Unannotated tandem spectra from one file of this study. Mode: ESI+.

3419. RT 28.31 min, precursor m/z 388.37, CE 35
#m/z  rel_int
243.99  191
258.03  661
260.00  159
261.04  217
274.26  138
299.11  158
312.88  186
313.95  143
315.01  189
323.88  132
324.83  183
325.95  149
328.24  130
328.97  129
330.30  135
331.96  305
332.75  209
342.96  147
344.07  184
346.92  141
360.01  145
361.01  290
370.02  398
371.31  999
373.88  261
378.93  467
379.86  681
380.84  160

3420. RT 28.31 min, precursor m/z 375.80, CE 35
#m/z  rel_int
223.85  235
226.09  287
237.93  79
239.95  132
241.86  105
242.98  98
243.97  185
248.97  270
252.87  91
269.96  257
283.03  116
292.15  61
300.79  142
307.08  999
308.07  210
311.12  918
312.06  94
316.02  91
319.95  64
328.69  192
329.86  76
331.30  155
346.80  93
357.37  71
358.18  100
366.37  150
367.07  93
369.17  63

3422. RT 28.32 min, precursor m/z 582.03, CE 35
#m/z  rel_int
499.24  23
508.39  52
509.04  49
516.78  23
517.55  101
520.55  30
521.42  29
524.45  30
538.28  42
539.05  25
563.47  96
564.10  195
565.16  21
569.87  41
570.97  28
572.68  999
573.59  96
575.60  22

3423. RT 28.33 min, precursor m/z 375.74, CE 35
#m/z  rel_int
223.94  236
225.95  193
238.00  71
239.98  136
241.86  165
243.48  166
244.11  97
249.06  220
255.91  100
270.10  181
282.98  120
300.73  115
301.87  83
306.93  855
308.05  139
311.00  999
312.04  100
317.09  85
328.96  136
329.92  128
331.01  140
332.07  71
346.57  117
347.28  108
357.25  203
358.10  109
363.55  78
367.06  122

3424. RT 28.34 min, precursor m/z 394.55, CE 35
#m/z  rel_int
244.00  352
256.96  669
276.10  221
281.42  280
285.30  192
309.22  321
320.03  243
320.93  213
325.92  245
326.84  235
327.72  210
330.18  260
334.11  203
336.17  229
337.05  193
339.25  334
348.98  471
349.88  248
351.05  269
351.97  231
352.81  192
366.52  230
376.20  836
377.16  648
385.18  445
386.40  999
388.74  221
394.75  288

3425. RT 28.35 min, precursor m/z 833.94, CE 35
#m/z  rel_int
648.78  146
668.90  126
683.07  168
684.17  212
704.52  121
705.19  216
706.16  149
708.71  175
741.26  160
742.25  116
759.58  285
760.54  137
761.56  120
764.05  124
768.25  168
769.38  515
770.10  196
771.15  135
789.05  140
790.15  127
813.70  141
815.53  831
816.41  999
817.72  120
818.64  218
821.78  237
824.28  357
825.11  197

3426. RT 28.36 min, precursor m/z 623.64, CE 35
#m/z  rel_int
174.96  33
235.16  60
257.23  31
262.99  77
274.10  34
321.03  43
326.19  69
332.20  121
343.47  66
344.26  256
350.18  64
361.18  39
403.36  70
421.22  31
431.18  169
449.19  32
460.35  27
495.14  35
553.36  29
558.48  41
559.59  36
563.22  41
605.48  541
606.40  999
607.52  46
612.44  28
614.02  89
614.92  31

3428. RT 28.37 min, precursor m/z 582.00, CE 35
#m/z  rel_int
307.00  34
420.82  34
429.17  40
440.83  27
453.23  33
454.24  28
466.85  29
467.85  32
471.93  56
499.51  38
508.30  107
508.94  55
509.56  40
515.81  29
517.70  191
520.54  52
521.23  24
524.06  86
525.06  28
537.52  33
538.68  56
563.76  321
564.52  202
566.24  29
569.59  39
570.27  28
572.45  607
573.10  999

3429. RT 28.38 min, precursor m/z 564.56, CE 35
#m/z  rel_int
204.05  31
317.31  119
318.24  39
319.35  20
378.84  23
395.62  142
396.38  135
428.17  37
429.34  23
436.09  56
445.32  48
453.20  94
453.92  151
471.95  25
491.72  27
493.47  92
494.39  34
500.76  23
501.68  277
502.72  999
503.45  78
546.23  48
547.27  32
552.32  21
555.24  258
556.07  81

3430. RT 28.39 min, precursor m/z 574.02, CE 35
#m/z  rel_int
499.79  34
500.62  103
509.22  102
509.96  43
515.93  61
529.26  27
530.29  23
555.31  83
556.14  142
561.60  35
564.54  999
565.54  82

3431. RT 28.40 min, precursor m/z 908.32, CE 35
#m/z  rel_int
361.24  92
411.32  91
490.54  61
498.32  107
516.30  80
567.24  105
577.26  227
585.30  126
636.19  63
654.32  90
672.37  82
690.31  68
692.43  168
719.38  105
728.44  178
737.47  437
741.41  153
759.30  97
768.99  92
777.52  111
778.22  75
779.45  250
780.49  75
786.80  481
834.38  67
889.93  999
890.63  255
894.55  351

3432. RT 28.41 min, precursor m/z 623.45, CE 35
#m/z  rel_int
235.06  68
263.12  97
307.17  77
326.26  86
332.21  139
343.25  101
344.22  230
403.19  120
421.26  69
431.14  150
434.89  59
473.15  61
495.00  276
495.96  74
549.15  63
550.32  144
559.13  309
559.80  61
561.43  72
562.44  64
566.35  81
581.08  130
605.47  588
606.34  999
607.56  265
612.06  103
614.07  374
614.83  225

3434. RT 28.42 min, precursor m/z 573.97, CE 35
#m/z  rel_int
423.81  26
444.99  21
449.93  22
491.56  26
500.30  104
501.08  31
507.61  24
509.24  72
509.85  27
515.73  80
517.05  26
531.20  21
555.62  168
556.59  60
562.27  21
564.54  999
565.52  64

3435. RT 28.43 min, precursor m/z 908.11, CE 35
#m/z  rel_int
361.31  84
411.12  96
480.26  65
498.21  83
567.29  98
577.41  182
585.46  64
603.46  53
654.28  118
672.48  89
690.50  53
692.44  103
710.45  49
719.41  148
723.08  60
728.46  114
737.44  501
741.37  150
759.55  110
768.67  80
777.65  188
779.46  281
780.37  84
786.95  495
834.59  63
889.99  999
893.58  72
894.47  323

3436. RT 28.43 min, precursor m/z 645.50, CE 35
#m/z  rel_int
489.32  229
494.93  83
517.41  260
535.65  46
536.83  35
553.02  36
554.47  43
567.26  61
570.60  48
572.10  172
572.94  60
576.27  72
577.16  42
579.51  41
581.66  174
584.76  75
585.50  178
587.65  64
600.59  35
601.76  63
627.43  999
628.52  99
629.52  57
630.62  58
633.25  73
635.93  303
636.62  433
637.31  66

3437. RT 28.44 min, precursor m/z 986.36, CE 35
#m/z  rel_int
489.44  38
618.40  39
670.60  60
705.57  385
706.45  49
723.28  43
772.17  75
792.82  49
797.63  70
806.41  35
807.11  36
815.36  409
816.13  67
820.54  68
856.02  57
865.19  239
871.50  39
892.38  40
895.67  44
907.51  356
908.49  51
912.84  45
920.85  45
921.62  129
925.47  50
968.15  999
970.70  37
976.75  136

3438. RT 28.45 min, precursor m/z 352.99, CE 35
#m/z  rel_int
201.88  139
224.74  783
225.88  241
226.97  531
228.80  212
234.82  290
242.74  231
244.08  136
244.79  168
259.08  159
276.57  211
278.98  234
289.08  638
293.16  234
296.81  767
308.77  752
314.91  999
325.02  178
334.23  255
335.11  435
336.03  225
341.61  294
342.71  304
343.87  503
344.65  186
345.26  169
347.14  324
352.81  202

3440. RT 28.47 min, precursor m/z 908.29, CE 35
#m/z  rel_int
361.24  123
411.36  94
490.49  71
498.19  94
567.35  113
577.42  189
585.41  98
603.45  73
636.50  76
654.36  122
690.45  98
692.47  159
693.80  74
719.57  195
728.44  132
737.47  437
741.38  196
759.49  163
768.95  90
777.41  110
778.22  132
779.43  261
780.48  96
786.99  611
862.99  77
889.93  999
890.60  237
894.53  350

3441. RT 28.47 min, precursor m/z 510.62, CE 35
#m/z  rel_int
198.14  29
204.18  74
231.13  22
317.41  248
318.40  29
345.31  35
387.05  63
395.50  271
428.40  85
444.31  142
445.31  91
453.09  292
465.84  28
492.98  306
493.60  126
501.74  999
502.48  126

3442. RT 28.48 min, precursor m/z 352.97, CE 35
#m/z  rel_int
216.05  174
218.82  216
224.74  915
225.86  233
226.84  368
228.97  259
242.79  458
244.77  289
262.98  202
278.91  246
284.98  265
288.38  207
289.06  755
293.03  257
294.13  171
296.89  734
308.17  415
309.08  498
314.85  999
324.91  217
335.15  962
336.15  207
338.33  322
342.93  214
343.81  291
345.08  313
347.23  374
352.88  233

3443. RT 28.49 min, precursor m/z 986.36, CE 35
#m/z  rel_int
390.21  50
489.27  65
498.20  75
618.75  71
636.26  51
670.72  51
705.52  591
706.66  75
723.33  84
733.31  54
771.96  97
792.41  52
798.40  53
806.51  143
815.57  537
820.63  86
856.20  50
865.20  355
892.49  52
903.41  52
907.55  605
913.04  70
917.48  51
921.45  158
967.93  999
968.76  258
970.94  57
977.04  155

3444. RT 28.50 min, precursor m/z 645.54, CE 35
#m/z  rel_int
488.77  59
489.39  206
495.09  52
517.05  219
517.93  142
535.51  77
552.56  74
567.24  47
568.00  69
570.79  123
572.31  102
572.96  67
577.30  97
579.68  50
581.27  165
582.09  50
585.45  207
601.55  82
602.77  57
603.82  61
627.43  999
628.53  155
630.98  69
633.11  134
634.22  65
635.80  321
636.52  344
637.17  178

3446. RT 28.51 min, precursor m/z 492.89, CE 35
#m/z  rel_int
307.04  153
344.85  43
363.00  31
363.92  62
365.11  76
378.13  70
386.92  24
403.01  41
408.72  30
419.06  68
420.32  24
426.48  36
427.84  51
428.81  59
431.15  38
433.12  31
435.73  999
448.20  29
452.37  34
464.90  42
473.10  24
474.24  54
475.20  82
476.24  26
483.56  130
484.47  93
489.19  26
492.67  32

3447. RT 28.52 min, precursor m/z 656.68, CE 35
#m/z  rel_int
500.09  82
510.56  95
528.20  159
532.55  79
534.11  234
542.47  86
570.70  137
579.79  84
581.33  119
583.24  185
587.91  151
591.20  79
592.14  154
592.97  171
594.04  109
596.25  131
612.67  148
637.10  83
637.82  138
638.47  583
639.23  370
640.25  86
643.84  188
644.79  182
646.30  230
647.19  999
648.01  357
648.64  100

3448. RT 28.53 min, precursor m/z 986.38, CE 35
#m/z  rel_int
411.32  49
489.49  50
618.28  39
671.02  49
705.54  443
706.58  41
733.54  42
769.76  35
772.03  42
797.68  43
806.84  77
815.56  502
820.46  36
857.21  36
865.31  247
872.67  38
874.34  35
907.54  303
908.61  89
912.34  83
913.40  41
921.05  47
921.79  98
923.29  42
967.96  999
968.63  222
970.86  121
977.03  184

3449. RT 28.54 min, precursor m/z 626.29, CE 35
#m/z  rel_int
344.24  82
345.20  100
346.21  93
432.34  82
433.18  100
476.16  67
501.65  68
515.57  64
538.85  60
548.56  125
551.91  61
553.58  181
556.53  110
557.39  185
562.55  186
563.61  63
568.92  67
581.55  111
582.75  114
585.41  62
607.64  713
608.51  999
609.48  166
610.91  183
613.92  178
616.08  73
616.78  500
617.56  374

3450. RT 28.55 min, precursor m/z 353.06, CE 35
#m/z  rel_int
215.96  183
224.86  627
226.03  254
226.95  317
228.90  199
235.04  157
242.74  396
244.84  186
271.11  156
279.16  164
288.97  452
290.32  173
293.09  266
294.60  179
296.03  185
296.87  797
308.90  643
313.80  181
314.75  999
324.94  246
335.02  405
336.28  149
338.42  158
341.59  204
343.55  211
344.63  212
347.29  572
352.73  307

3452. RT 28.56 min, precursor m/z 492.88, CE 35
#m/z  rel_int
306.88  143
345.14  39
361.48  27
362.96  31
364.11  52
365.13  88
372.97  33
378.10  55
379.23  32
400.79  28
417.33  25
418.57  74
427.75  36
428.78  40
431.47  31
435.72  999
450.60  24
455.38  22
474.15  23
475.20  98
476.57  37
483.70  75
484.45  57
492.77  26

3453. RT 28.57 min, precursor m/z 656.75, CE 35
#m/z  rel_int
479.50  86
500.06  102
527.38  100
528.27  175
529.10  90
533.80  96
534.47  225
563.14  92
578.54  164
581.69  168
582.86  199
584.03  85
588.07  163
588.98  112
590.21  164
592.28  258
596.05  128
613.76  102
615.81  92
636.98  123
638.17  643
639.27  457
640.26  252
641.25  121
642.49  142
644.52  247
646.90  487
647.80  999

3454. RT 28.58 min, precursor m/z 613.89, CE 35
#m/z  rel_int
402.17  65
437.10  162
437.96  89
484.45  63
485.30  313
486.33  261
499.21  67
504.38  75
505.17  87
521.46  88
535.80  93
539.58  58
540.29  56
541.04  88
544.80  114
545.44  99
549.64  95
551.87  75
569.41  67
570.38  88
571.09  59
595.18  292
596.13  623
597.24  170
598.68  78
601.30  201
604.45  999
605.07  715
